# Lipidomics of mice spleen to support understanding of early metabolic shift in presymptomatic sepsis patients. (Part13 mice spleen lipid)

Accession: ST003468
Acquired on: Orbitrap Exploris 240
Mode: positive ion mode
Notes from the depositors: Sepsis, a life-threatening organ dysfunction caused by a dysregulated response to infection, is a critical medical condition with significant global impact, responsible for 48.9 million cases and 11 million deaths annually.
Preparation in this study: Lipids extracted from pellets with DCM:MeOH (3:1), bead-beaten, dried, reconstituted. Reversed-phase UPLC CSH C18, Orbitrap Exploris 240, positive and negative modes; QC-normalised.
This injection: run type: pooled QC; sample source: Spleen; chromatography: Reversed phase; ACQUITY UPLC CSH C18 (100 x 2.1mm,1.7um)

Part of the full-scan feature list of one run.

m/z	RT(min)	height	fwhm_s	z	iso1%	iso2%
470.332	0.98	6.4e5	4	2	67	-
922.630	0.98	5.0e5	4	1	40	-
503.114	0.99	1.1e6	5	1	29	13
448.319	0.99	7.5e5	4	2	50	-
457.252	0.99	3.6e5	3	-	-	-
565.036	0.99	3.2e5	5	1	32	57
269.247	0.99	2.0e5	4	-	-	-
396.332	1.00	1.7e6	5	1	24	-
442.295	1.00	1.5e6	3	1	23	-
372.311	1.00	9.4e5	5	1	21	-
878.605	1.00	8.6e5	4	1	49	18
379.305	1.00	5.6e5	8	1	21	-
468.309	1.00	2.5e5	7	1	29	-
834.578	1.01	1.7e6	4	1	44	14
425.775	1.01	5.5e5	6	2	66	-
369.206	1.01	5.4e5	4	1	27	-
305.168	1.01	5.3e5	3	-	-	-
564.296	1.01	2.9e5	3	-	-	-
426.306	1.01	2.7e5	4	2	50	-
349.235	1.01	2.6e5	5	-	-	-
309.243	1.01	2.1e5	5	-	-	-
507.369	1.01	2.0e5	6	2	56	-
351.243	1.01	1.9e5	3	-	-	-
529.383	1.01	1.8e5	5	2	56	-
335.279	1.03	1.2e6	5	1	21	-
633.351	1.03	5.7e5	4	1	32	33
352.306	1.03	5.6e5	5	1	19	-
293.211	1.03	4.4e5	5	1	19	-
325.238	1.03	3.5e5	4	1	24	-
229.099	1.03	3.5e5	3	-	-	-
285.161	1.03	3.2e5	3	-	-	-
380.337	1.03	2.4e5	10	-	-	-
347.220	1.03	2.4e5	4	-	-	-
452.394	1.03	2.1e5	10	-	-	-
376.306	1.03	2.1e5	3	-	-	-
344.280	1.03	1.9e5	5	-	-	-
307.227	1.03	1.8e5	7	-	-	-
301.141	1.03	1.8e5	3	-	-	-
299.222	1.03	1.8e5	3	-	-	-
331.248	1.03	1.7e5	6	-	-	-
850.542	1.04	1.3e6	7	1	49	14
416.337	1.04	8.2e5	3	1	24	-
430.405	1.04	4.6e5	4	-	-	-
548.274	1.04	2.4e5	7	-	-	-
596.334	1.04	2.3e5	3	-	-	-
485.356	1.04	2.3e5	7	-	-	-
396.312	1.04	2.3e5	7	-	-	-
370.295	1.04	2.3e5	7	-	-	-
373.235	1.04	2.0e5	7	-	-	-
242.121	1.04	1.8e5	70	-	-	-
388.254	1.04	1.7e5	35	-	-	-
566.322	1.05	8.9e5	3	1	26	-
781.982	1.05	7.6e5	7	2	101	-
355.203	1.05	7.5e5	4	1	28	-
277.216	1.05	6.2e5	5	-	-	-
316.321	1.05	6.1e5	3	-	-	-
418.353	1.05	5.4e5	3	-	-	-
398.326	1.05	5.0e5	5	1	33	-
628.292	1.05	4.0e5	3	1	26	-
428.293	1.05	3.6e5	3	-	-	-
463.343	1.05	3.2e5	3	2	39	-
432.369	1.05	2.8e5	4	-	-	-
441.330	1.05	2.5e5	5	-	-	-
515.261	1.05	2.4e5	4	-	-	-
582.296	1.05	1.8e5	3	-	-	-
355.284	1.06	9.3e5	4	1	31	-
521.657	1.06	5.7e5	6	3	81	-
228.269	1.06	2.7e5	5	-	-	-
634.756	1.06	2.0e5	7	-	-	-
283.175	1.06	1.9e5	35	-	-	-
908.652	1.06	1.8e5	5	-	-	-
432.420	1.07	2.6e5	4	-	-	-
810.556	1.07	2.2e5	4	-	-	-
224.062	1.08	1.7e6	3	1	9	8
355.070	1.08	1.4e6	3	1	26	15
225.060	1.08	1.3e6	3	-	-	-
301.058	1.08	9.3e5	4	1	18	-
227.022	1.08	7.7e5	3	-	-	-
542.322	1.08	6.9e5	5	-	-	-
248.059	1.08	6.2e5	3	-	-	-
207.033	1.08	4.7e5	3	-	-	-
419.316	1.08	3.3e5	3	2	47	-
604.292	1.08	3.0e5	3	-	-	-
322.078	1.08	2.7e5	3	-	-	-
226.043	1.08	2.5e5	3	-	-	-
406.138	1.08	2.5e5	3	-	-	-
864.626	1.08	2.4e5	5	1	64	-
283.031	1.08	2.3e5	3	-	-	-
341.109	1.08	2.2e5	3	-	-	-
273.112	1.08	2.1e5	4	-	-	-
227.040	1.08	1.9e5	3	-	-	-
478.177	1.08	1.8e5	4	-	-	-
443.236	1.09	1.1e6	3	1	31	-
572.335	1.09	9.9e5	4	1	44	-
233.190	1.09	5.8e5	3	-	-	-
403.248	1.09	4.9e5	4	-	-	-
672.434	1.09	4.4e5	8	3	135	-
820.599	1.09	4.1e5	5	1	51	-
203.086	1.09	3.8e5	7	-	-	-
504.576	1.09	2.9e5	7	2	68	-
